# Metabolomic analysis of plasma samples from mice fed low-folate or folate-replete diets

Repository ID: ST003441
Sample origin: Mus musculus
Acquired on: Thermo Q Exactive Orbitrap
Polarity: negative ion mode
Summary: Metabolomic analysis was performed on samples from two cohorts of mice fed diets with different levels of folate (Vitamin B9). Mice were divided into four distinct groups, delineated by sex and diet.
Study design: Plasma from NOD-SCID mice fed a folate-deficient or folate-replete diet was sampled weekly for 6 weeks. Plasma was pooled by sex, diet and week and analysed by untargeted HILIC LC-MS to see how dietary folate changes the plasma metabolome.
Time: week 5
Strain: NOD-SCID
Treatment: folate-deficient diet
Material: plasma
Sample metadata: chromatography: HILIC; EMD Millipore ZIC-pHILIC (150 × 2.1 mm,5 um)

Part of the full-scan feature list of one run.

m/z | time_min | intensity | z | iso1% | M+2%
262.048 | 3.82 | 1.0e5 | - | - | -
429.081 | 3.82 | 5.6e4 | - | - | -
257.140 | 3.82 | 4.1e4 | - | - | -
335.136 | 3.82 | 4.0e4 | - | - | -
191.083 | 3.84 | 5.8e4 | - | - | -
227.141 | 3.86 | 3.8e4 | - | - | -
220.066 | 3.88 | 5.4e4 | - | - | -
243.124 | 3.88 | 4.9e4 | - | - | -
200.003 | 3.88 | 4.4e4 | - | - | -
271.131 | 3.88 | 4.1e4 | - | - | -
210.045 | 3.88 | 3.5e4 | - | - | -
202.019 | 3.90 | 8.4e4 | - | - | -
903.463 | 3.90 | 3.6e4 | - | - | -
125.900 | 3.92 | 1.3e5 | - | - | -
251.079 | 3.96 | 1.2e5 | - | - | -
263.040 | 3.96 | 5.3e4 | - | - | -
81.046 | 3.96 | 4.5e4 | - | - | -
164.036 | 3.96 | 4.0e4 | - | - | -
91.065 | 3.96 | 3.8e4 | - | - | -
248.974 | 3.98 | 8.9e4 | - | - | -
133.030 | 3.98 | 7.3e4 | - | - | -
195.034 | 3.98 | 4.3e4 | - | - | -
120.046 | 3.98 | 3.7e4 | - | - | -
168.067 | 3.98 | 3.5e4 | - | - | -
211.981 | 4.00 | 5.7e4 | - | - | -
149.025 | 4.00 | 4.9e4 | - | - | -
135.945 | 4.00 | 4.6e4 | - | - | -
94.984 | 4.00 | 4.0e4 | - | - | -
172.098 | 4.00 | 4.0e4 | - | - | -
309.102 | 4.01 | 6.5e4 | - | - | -
136.041 | 4.01 | 4.3e4 | - | - | -
969.573 | 4.01 | 3.9e4 | - | - | -
337.899 | 4.01 | 3.6e4 | - | - | -
212.017 | 4.03 | 1.4e5 | - | - | -
158.062 | 4.03 | 7.5e4 | - | - | -
132.057 | 4.03 | 4.6e4 | - | - | -
205.868 | 4.03 | 4.0e4 | - | - | -
380.907 | 4.03 | 4.0e4 | - | - | -
139.052 | 4.03 | 3.7e4 | - | - | -
118.041 | 4.03 | 3.6e4 | - | - | -
83.025 | 4.03 | 3.6e4 | - | - | -
507.953 | 4.05 | 6.5e4 | - | - | -
116.051 | 4.05 | 6.2e4 | - | - | -
131.038 | 4.05 | 5.6e4 | - | - | -
425.013 | 4.05 | 4.4e4 | - | - | -
94.069 | 4.05 | 4.2e4 | - | - | -
221.183 | 4.05 | 3.8e4 | - | - | -
446.995 | 4.07 | 3.4e5 | 1 | 24 | 10
233.985 | 4.07 | 2.3e5 | - | - | -
132.045 | 4.07 | 2.1e5 | - | - | -
423.091 | 4.07 | 1.5e5 | - | - | -
613.222 | 4.07 | 1.0e5 | - | - | -
273.978 | 4.07 | 7.0e4 | - | - | -
462.969 | 4.07 | 6.9e4 | - | - | -
106.043 | 4.07 | 6.8e4 | - | - | -
385.969 | 4.07 | 6.5e4 | - | - | -
100.041 | 4.07 | 4.1e4 | - | - | -
210.995 | 4.07 | 3.8e4 | - | - | -
77.039 | 4.07 | 3.6e4 | - | - | -
463.946 | 4.09 | 9.3e4 | - | - | -
252.088 | 4.09 | 8.4e4 | - | - | -
559.120 | 4.09 | 6.4e4 | - | - | -
123.045 | 4.09 | 4.6e4 | - | - | -
489.943 | 4.09 | 3.9e4 | - | - | -
115.040 | 4.11 | 4.3e5 | 1 | 7 | -
125.900 | 4.11 | 1.3e5 | - | - | -
211.923 | 4.11 | 1.2e5 | - | - | -
229.145 | 4.11 | 4.7e4 | - | - | -
107.050 | 4.13 | 3.3e5 | 1 | 12 | -
136.992 | 4.13 | 6.1e4 | - | - | -
472.141 | 4.13 | 6.0e4 | - | - | -
96.985 | 4.15 | 4.7e4 | - | - | -
201.018 | 4.15 | 3.8e4 | - | - | -
165.056 | 4.17 | 1.2e5 | - | - | -
180.067 | 4.17 | 4.7e4 | - | - | -
148.907 | 4.19 | 1.9e5 | - | - | -
91.066 | 4.21 | 3.9e4 | - | - | -
320.897 | 4.21 | 3.7e4 | - | - | -
164.987 | 4.23 | 6.7e4 | - | - | -
195.114 | 4.23 | 4.9e4 | - | - | -
259.130 | 4.25 | 9.8e4 | - | - | -
353.001 | 4.25 | 9.5e4 | - | - | -
111.009 | 4.25 | 4.0e4 | - | - | -
131.072 | 4.27 | 1.7e5 | - | - | -
178.881 | 4.27 | 1.7e5 | - | - | -
180.879 | 4.27 | 7.0e4 | - | - | -
222.992 | 4.27 | 3.9e4 | - | - | -
208.029 | 4.27 | 3.6e4 | - | - | -
148.907 | 4.29 | 3.2e5 | - | - | -
188.093 | 4.29 | 1.7e5 | - | - | -
112.041 | 4.31 | 4.6e5 | 1 | 6 | -
298.914 | 4.31 | 7.1e4 | - | - | -
225.089 | 4.33 | 7.6e4 | - | - | -
259.921 | 4.33 | 4.7e4 | - | - | -
639.273 | 4.33 | 3.8e4 | - | - | -
827.410 | 4.33 | 3.5e4 | - | - | -
137.036 | 4.35 | 9.0e4 | - | - | -
187.062 | 4.35 | 8.8e4 | - | - | -
396.044 | 4.35 | 4.1e4 | - | - | -
197.155 | 4.35 | 4.0e4 | - | - | -
225.008 | 4.35 | 3.8e4 | - | - | -
219.172 | 4.37 | 4.1e4 | - | - | -
200.003 | 4.39 | 1.0e5 | - | - | -
158.083 | 4.39 | 5.9e4 | - | - | -
358.882 | 4.39 | 3.6e4 | - | - | -
75.009 | 4.41 | 7.0e4 | - | - | -
453.200 | 4.41 | 4.6e4 | - | - | -
214.019 | 4.43 | 2.8e5 | 1 | 9 | -
387.142 | 4.43 | 1.6e5 | 1 | 22 | -
220.937 | 4.43 | 6.0e4 | - | - | -
273.081 | 4.43 | 6.0e4 | - | - | -
342.168 | 4.43 | 6.0e4 | - | - | -
198.955 | 4.45 | 1.7e5 | - | - | -
197.959 | 4.45 | 4.5e4 | - | - | -
338.137 | 4.47 | 7.0e4 | - | - | -
272.884 | 4.47 | 4.2e4 | - | - | -
257.925 | 4.49 | 6.7e4 | - | - | -
86.025 | 4.49 | 5.6e4 | - | - | -
151.007 | 4.51 | 4.3e4 | - | - | -
221.094 | 4.51 | 3.9e4 | - | - | -
385.166 | 4.53 | 5.8e4 | - | - | -
215.104 | 4.55 | 3.3e5 | 1 | 13 | -
219.088 | 4.55 | 6.3e4 | - | - | -
399.059 | 4.55 | 5.5e4 | - | - | -
87.012 | 4.55 | 4.7e4 | - | - | -
181.018 | 4.55 | 3.6e4 | - | - | -
257.079 | 4.55 | 3.5e4 | - | - | -
113.025 | 4.57 | 6.1e4 | - | - | -
185.013 | 4.59 | 7.2e4 | - | - | -
116.960 | 4.59 | 3.5e4 | - | - | -
256.156 | 4.61 | 2.0e5 | - | - | -
150.018 | 4.61 | 5.7e4 | - | - | -
240.086 | 4.61 | 4.0e4 | - | - | -
293.117 | 4.63 | 9.6e4 | - | - | -
223.076 | 4.63 | 9.3e4 | - | - | -
202.073 | 4.65 | 1.5e5 | - | - | -
128.031 | 4.65 | 4.0e4 | - | - | -
168.028 | 4.65 | 3.8e4 | - | - | -
348.044 | 4.66 | 3.6e5 | 1 | 11 | -
110.976 | 4.66 | 3.3e5 | - | - | -
400.056 | 4.66 | 1.9e5 | 1 | 18 | -
371.145 | 4.66 | 1.3e5 | 1 | 19 | -
195.034 | 4.66 | 8.6e4 | - | - | -
115.071 | 4.68 | 4.3e5 | - | - | -
99.009 | 4.68 | 7.8e4 | - | - | -
437.215 | 4.68 | 5.1e4 | - | - | -
155.002 | 4.70 | 1.1e5 | - | - | -
392.070 | 4.70 | 7.9e4 | - | - | -
286.141 | 4.74 | 4.3e4 | - | - | -
73.030 | 4.76 | 1.7e5 | - | - | -
117.020 | 4.76 | 1.6e5 | - | - | -
746.516 | 4.76 | 3.5e4 | - | - | -
147.067 | 4.78 | 2.2e5 | - | - | -
129.020 | 4.78 | 1.3e5 | - | - | -
146.083 | 4.78 | 6.7e4 | - | - | -
144.031 | 4.78 | 3.9e4 | - | - | -
114.020 | 4.80 | 1.2e5 | - | - | -
221.031 | 4.80 | 7.7e4 | - | - | -
110.036 | 4.80 | 6.4e4 | - | - | -
321.082 | 4.80 | 3.6e4 | - | - | -
160.062 | 4.82 | 1.3e5 | - | - | -
143.035 | 4.82 | 1.2e5 | - | - | -
322.078 | 4.82 | 1.2e5 | - | - | -
188.057 | 4.84 | 4.8e4 | - | - | -
361.139 | 4.84 | 4.5e4 | - | - | -
526.882 | 4.84 | 3.5e4 | - | - | -
174.057 | 4.86 | 8.1e4 | - | - | -
221.007 | 4.86 | 3.9e4 | - | - | -
88.041 | 4.88 | 6.1e4 | - | - | -
462.175 | 4.88 | 5.6e4 | - | - | -
296.101 | 4.88 | 5.5e4 | - | - | -
164.003 | 4.88 | 4.5e4 | - | - | -
269.104 | 4.88 | 4.4e4 | - | - | -
418.148 | 4.90 | 5.5e4 | - | - | -
526.548 | 4.90 | 4.3e4 | - | - | -
235.073 | 4.92 | 3.5e4 | - | - | -
357.252 | 4.92 | 3.5e4 | - | - | -
339.040 | 4.94 | 6.3e4 | - | - | -
169.062 | 4.94 | 4.1e4 | - | - | -
164.065 | 4.96 | 1.4e5 | - | - | -
425.014 | 4.96 | 8.3e4 | - | - | -
174.091 | 4.96 | 5.9e4 | - | - | -
709.379 | 4.96 | 5.7e4 | - | - | -
189.005 | 4.96 | 4.5e4 | - | - | -
279.040 | 4.98 | 2.1e5 | - | - | -
164.066 | 4.98 | 1.5e5 | - | - | -
336.131 | 4.98 | 9.3e4 | - | - | -
164.062 | 4.98 | 7.2e4 | - | - | -
164.127 | 4.98 | 4.9e4 | - | - | -
94.069 | 4.98 | 4.1e4 | - | - | -
327.025 | 5.00 | 3.3e5 | - | - | -
84.951 | 5.00 | 2.0e5 | - | - | -
130.051 | 5.00 | 1.9e5 | - | - | -
361.161 | 5.00 | 1.5e5 | - | - | -
410.089 | 5.00 | 1.5e5 | - | - | -
375.161 | 5.00 | 7.4e4 | - | - | -
281.037 | 5.00 | 7.3e4 | - | - | -
173.102 | 5.00 | 4.4e4 | - | - | -
94.984 | 5.00 | 3.6e4 | - | - | -
338.038 | 5.02 | 4.3e5 | - | - | -
